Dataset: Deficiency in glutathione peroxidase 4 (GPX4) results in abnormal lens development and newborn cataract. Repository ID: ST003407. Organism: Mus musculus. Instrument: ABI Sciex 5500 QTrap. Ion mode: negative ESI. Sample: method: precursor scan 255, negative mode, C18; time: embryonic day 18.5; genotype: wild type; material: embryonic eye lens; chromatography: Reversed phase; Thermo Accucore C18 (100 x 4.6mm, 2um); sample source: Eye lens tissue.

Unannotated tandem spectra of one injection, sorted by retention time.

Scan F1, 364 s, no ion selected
Peak m/z	320.3	340.3	358.7	387.7	399.6	422.0	452.5	463.8	515.0	531.8	540.1	716.2	777.1	806.4
RA	35	37	31	17	13	52	31	19	8	8	100	15	33	19

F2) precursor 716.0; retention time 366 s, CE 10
Peak m/z	299.0	322.0	328.0	333.0	339.1	351.0	353.1	359.0	362.0	379.0	398.0	399.0	405.9	419.0	422.0	425.9	435.9	445.9	470.0	471.9	473.9	487.9	492.0	511.9	527.9	529.9	531.9	533.9	551.9	556.0	571.9	587.9	655.9	675.9	695.9	715.9
RA	13	17	11	10	15	37	11	18	17	13	11	34	13	15	11	11	10	23	23	49	11	10	22	19	14	13	27	16	11	14	20	11	41	15	32	100

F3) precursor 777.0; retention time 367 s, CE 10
Peak m/z	372.9	392.9	414.9	416.9	427.0	438.9	449.0	464.9	466.9	473.0	476.9	484.0	492.8	509.0	513.0	520.9	522.0	528.9	532.9	537.0	542.9	550.9	569.0	571.0	572.9	576.9	590.9	592.9	612.9	632.9	656.9	696.9	716.8	736.9	756.8	776.8
RA	21	19	23	19	42	19	19	27	32	36	37	19	25	33	71	39	19	19	32	35	35	33	33	30	43	25	19	59	32	24	56	72	51	27	53	100

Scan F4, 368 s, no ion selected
Peak m/z	302.2	339.5	343.5	358.8	380.2	383.9	403.4	423.1	442.0	462.8	496.7	513.7	540.8	562.8	701.6	717.0	744.7	778.7	804.6
RA	15	5	8	100	9	24	5	12	25	8	3	3	11	10	7	8	3	51	7

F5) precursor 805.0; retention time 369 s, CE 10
Peak m/z	305.0	317.0	341.0	351.0	356.9	366.9	414.9	423.0	425.0	429.0	454.9	456.9	459.0	500.9	514.9	516.9	532.9	553.0	556.9	572.8	579.1	580.9	585.0	596.9	600.9	620.9	640.9	644.9	676.9	704.9	724.9	744.9	764.9	784.9	786.9	804.9
RA	39	25	19	23	19	20	24	24	28	41	20	22	25	57	21	24	21	30	21	35	26	26	20	27	33	36	43	52	20	45	31	31	46	28	24	100

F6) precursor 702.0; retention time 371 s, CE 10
Peak m/z	311.1	319.0	325.2	339.0	345.0	357.0	362.9	365.0	366.1	377.0	384.9	397.9	411.9	428.0	437.0	450.0	455.0	458.0	472.0	475.9	488.0	489.9	495.9	517.9	522.0	538.0	561.8	576.0	577.9	581.9	594.0	601.9	641.9	661.9	681.9	701.8
RA	17	19	57	15	14	42	23	25	40	30	48	27	12	21	18	14	25	38	13	18	13	38	14	30	12	30	17	30	13	17	18	43	20	15	29	100

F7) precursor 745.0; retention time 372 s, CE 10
Peak m/z	299.1	303.2	311.1	323.0	327.1	347.0	366.0	373.0	410.0	417.0	428.9	433.0	435.0	439.0	454.9	476.9	490.9	500.9	516.9	538.8	540.9	544.9	556.9	560.9	579.0	580.9	584.9	604.9	614.8	624.9	664.9	684.8	704.9	724.9	744.9	745.2
RA	25	17	22	24	35	21	16	20	21	22	21	19	24	19	20	24	22	34	23	17	52	17	26	32	18	40	20	19	19	18	25	27	24	30	100	47

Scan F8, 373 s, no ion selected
Peak m/z	321.3	340.9	354.9	358.8	380.3	390.0	399.7	407.0	443.8	451.8	464.8	480.0	512.6	518.6	534.9	661.2	750.6	779.6	791.7	806.0
RA	39	100	18	58	74	32	8	32	24	21	21	47	16	16	71	26	26	71	24	21

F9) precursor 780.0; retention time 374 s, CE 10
Peak m/z	298.0	300.9	306.1	360.9	363.1	365.0	376.0	381.0	382.0	437.8	459.0	463.0	487.8	508.0	511.9	526.1	528.9	532.0	536.0	548.9	551.0	572.0	575.9	583.9	593.8	599.9	612.0	635.9	639.9	655.9	679.9	699.9	702.0	720.0	759.9	779.8
RA	15	27	21	29	9	24	12	18	23	21	12	14	30	41	12	23	11	20	33	26	39	12	33	32	12	18	27	21	44	52	15	100	23	23	35	42

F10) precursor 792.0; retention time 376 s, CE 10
Peak m/z	310.0	327.0	359.0	375.1	393.0	398.0	406.0	411.0	415.0	419.0	453.1	456.0	457.9	466.0	483.0	487.9	490.8	514.9	517.9	521.2	527.9	538.9	539.9	560.2	567.9	584.0	587.9	605.8	608.0	623.9	648.0	671.8	711.9	731.9	751.8	791.9
RA	18	16	23	34	75	14	34	25	27	14	34	41	14	43	27	32	9	41	14	20	36	9	41	48	14	18	43	30	18	27	75	25	25	91	23	100

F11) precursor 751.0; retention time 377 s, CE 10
Peak m/z	307.0	375.0	378.9	390.9	404.9	411.0	415.0	416.9	427.0	439.0	461.0	463.0	499.0	502.9	506.9	508.9	512.9	520.8	526.9	539.1	544.9	547.0	551.1	564.9	566.9	586.9	591.0	610.8	631.0	646.9	651.0	670.8	690.9	710.8	730.9	750.9
RA	20	23	22	13	22	16	17	15	16	14	16	17	14	14	31	21	17	15	15	21	17	31	16	20	34	29	20	16	30	29	15	16	24	25	39	100

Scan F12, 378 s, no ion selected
Peak m/z	315.2	318.0	321.8	329.0	343.5	359.0	366.8	370.4	381.9	399.3	407.6	418.8	427.0	531.4	534.8	540.2	550.2	778.8	805.8
RA	10	29	54	27	32	100	24	12	66	34	15	12	44	10	20	12	10	22	20

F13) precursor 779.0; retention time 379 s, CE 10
Peak m/z	299.0	300.9	317.0	327.1	345.1	359.0	404.1	406.9	411.9	426.9	430.9	434.9	461.0	465.0	466.9	474.9	495.0	521.0	526.9	535.0	550.9	552.8	555.0	558.9	572.9	574.9	595.0	613.0	614.9	617.0	678.9	698.9	718.9	738.9	758.8	778.9
RA	29	20	44	30	24	29	25	25	22	21	29	21	24	29	27	21	27	25	44	61	27	30	21	40	21	26	43	20	47	33	70	48	27	29	24	100

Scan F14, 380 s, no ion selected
Peak m/z	321.8	326.0	334.8	358.4	381.0	385.2	426.7	454.6	485.4	501.3	512.6	540.2	580.6	618.4	718.0	778.0	805.3
RA	26	10	48	57	43	33	100	14	14	48	24	21	14	14	10	43	7

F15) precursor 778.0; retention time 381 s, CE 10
Peak m/z	255.3	305.0	334.0	349.9	405.1	406.0	408.1	410.0	440.0	444.9	452.7	458.1	470.0	480.2	508.9	521.0	524.8	526.9	533.9	539.9	542.1	564.8	572.1	574.0	576.9	612.0	637.8	639.9	649.9	653.9	697.8	718.5	737.8	757.8	777.8	778.0
RA	66	34	24	21	55	21	31	28	28	28	41	28	21	34	31	24	52	28	24	62	41	34	45	21	21	24	45	31	93	34	28	83	38	100	69	45

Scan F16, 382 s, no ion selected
Peak m/z	320.7	331.0	339.3	355.4	360.1	399.2	408.0	454.3	480.5	540.9	573.8	630.7	717.0	778.2	805.4
RA	100	20	15	10	42	13	20	17	7	10	18	10	15	30	20

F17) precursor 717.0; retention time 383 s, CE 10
Peak m/z	343.0	355.0	375.0	380.9	383.1	387.0	388.9	395.0	420.9	432.9	439.0	473.0	476.9	483.9	487.0	488.9	490.9	492.9	512.9	524.8	528.9	532.9	537.0	552.9	557.0	572.9	576.9	590.9	592.9	596.8	616.9	636.9	656.9	676.9	696.9	716.9
RA	17	16	24	25	41	21	21	18	18	29	28	35	16	16	19	18	17	36	26	25	16	20	20	36	33	47	39	17	22	25	26	29	25	23	58	100

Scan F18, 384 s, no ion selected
Peak m/z	358.0	369.4	381.8	389.5	399.2	403.2	417.2	468.5	533.7	540.3	557.2	690.2	779.2	805.1
RA	100	27	23	36	20	52	34	9	32	36	23	34	20	39

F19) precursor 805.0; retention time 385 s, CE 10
Peak m/z	301.0	315.0	355.1	357.0	370.9	388.9	393.0	394.9	408.9	423.0	439.0	444.9	447.0	456.9	480.1	484.9	517.0	520.9	524.9	534.9	552.9	556.9	560.9	580.9	604.9	619.0	620.9	660.9	664.9	684.9	704.8	724.8	744.9	764.9	784.8	804.8
RA	54	44	38	38	33	38	45	43	41	45	57	39	61	37	53	36	53	90	37	49	45	36	36	53	46	41	62	33	43	38	43	33	38	43	100	93

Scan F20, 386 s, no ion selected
Peak m/z	320.2	324.6	359.3	362.0	377.7	413.0	418.3	457.1	470.7	480.2	484.0	512.2	595.0	779.0	804.1
RA	36	27	100	41	27	68	14	36	14	18	41	23	55	36	91

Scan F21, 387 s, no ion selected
Peak m/z	359.4	367.7	379.2	388.0	418.7	428.4	448.0	496.0	503.1	513.8	530.4	608.7	627.4	638.3	756.6	779.1	806.1
RA	89	22	85	15	52	22	44	30	22	15	22	52	37	52	22	48	100

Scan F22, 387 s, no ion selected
Peak m/z	333.2	350.0	358.8	379.0	401.4	405.5	418.0	425.3	442.8	463.3	484.8	512.0	531.2	540.0	572.9	611.4	688.7	717.3
RA	22	9	16	20	27	87	29	100	38	31	87	60	78	20	24	13	7	7

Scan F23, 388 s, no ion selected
Peak m/z	304.0	319.0	339.5	358.8	381.4	393.1	400.0	404.2	419.1	428.5	455.0	474.0	487.3	493.5	539.9	806.4
RA	34	59	23	100	34	8	11	20	17	3	25	59	45	55	8	25

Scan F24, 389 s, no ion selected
Peak m/z	302.7	321.0	324.0	328.2	338.8	359.0	362.7	374.0	386.8	403.5	419.1	429.9	445.0	453.4	471.6	492.0	512.0	531.7	656.4	692.0	763.2	778.3	804.1	998.0
RA	8	94	11	11	47	58	28	25	31	11	64	69	25	14	28	33	11	67	17	11	42	22	100	42

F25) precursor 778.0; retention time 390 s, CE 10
Peak m/z	255.2	318.9	324.2	325.0	359.0	373.0	393.9	415.0	421.9	441.0	461.0	471.9	477.9	480.2	480.9	489.9	492.9	496.0	498.9	507.9	533.9	538.0	554.0	573.9	593.9	609.9	613.9	634.0	653.8	689.8	700.0	717.9	718.4	737.8	757.9	777.8
RA	63	20	49	17	21	25	27	24	24	63	28	20	32	31	32	27	20	28	32	21	19	28	60	17	27	33	28	33	27	28	20	23	37	51	100	73

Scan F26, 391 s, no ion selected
Peak m/z	319.3	339.0	342.4	353.2	358.5	378.5	383.5	388.4	402.2	419.6	443.6	449.4	532.3	614.5	667.8	750.8
RA	14	13	16	6	19	10	3	16	16	35	16	19	5	13	100	11

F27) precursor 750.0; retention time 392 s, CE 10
Peak m/z	299.0	309.0	339.0	353.1	390.9	392.9	406.1	412.9	414.0	436.9	447.9	450.1	463.9	466.1	477.0	495.9	505.9	516.0	520.0	521.8	525.9	527.9	532.0	553.8	565.9	576.0	585.9	590.0	629.8	669.9	689.9	709.9	729.8	730.0	749.9	750.1
RA	17	21	29	15	27	22	35	31	16	24	17	17	16	38	24	16	33	43	33	28	26	19	16	16	38	17	38	31	22	69	31	20	21	19	100	100

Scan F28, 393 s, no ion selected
Peak m/z	320.8	325.5	338.9	358.3	381.0	386.0	406.3	415.5	419.1	428.0	451.0	480.0	492.0	532.0	539.8	570.5	578.5	667.8	718.4	778.2	808.0
RA	25	15	19	100	25	17	6	17	33	88	60	8	17	56	10	8	8	15	19	27	19

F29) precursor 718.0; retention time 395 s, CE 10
Peak m/z	299.0	319.0	322.0	336.2	340.0	341.0	351.0	361.0	401.0	407.9	413.9	420.9	424.1	440.0	443.9	446.0	468.0	473.9	512.0	513.9	529.9	533.9	548.0	555.8	557.9	577.9	593.8	597.9	603.8	614.0	637.9	657.9	677.9	697.9	699.9	717.9
RA	16	19	15	21	15	35	15	21	15	21	25	17	16	39	18	19	40	17	24	22	20	22	16	18	25	29	17	27	21	36	24	20	33	32	18	100

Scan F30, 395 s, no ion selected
Peak m/z	314.4	342.0	359.1	364.2	385.0	405.5	414.8	427.0	442.3	480.3	532.2	553.4	702.2	716.0	744.0	778.6	792.4	804.3
RA	58	100	39	32	87	77	26	94	45	45	61	23	16	39	68	100	26	55
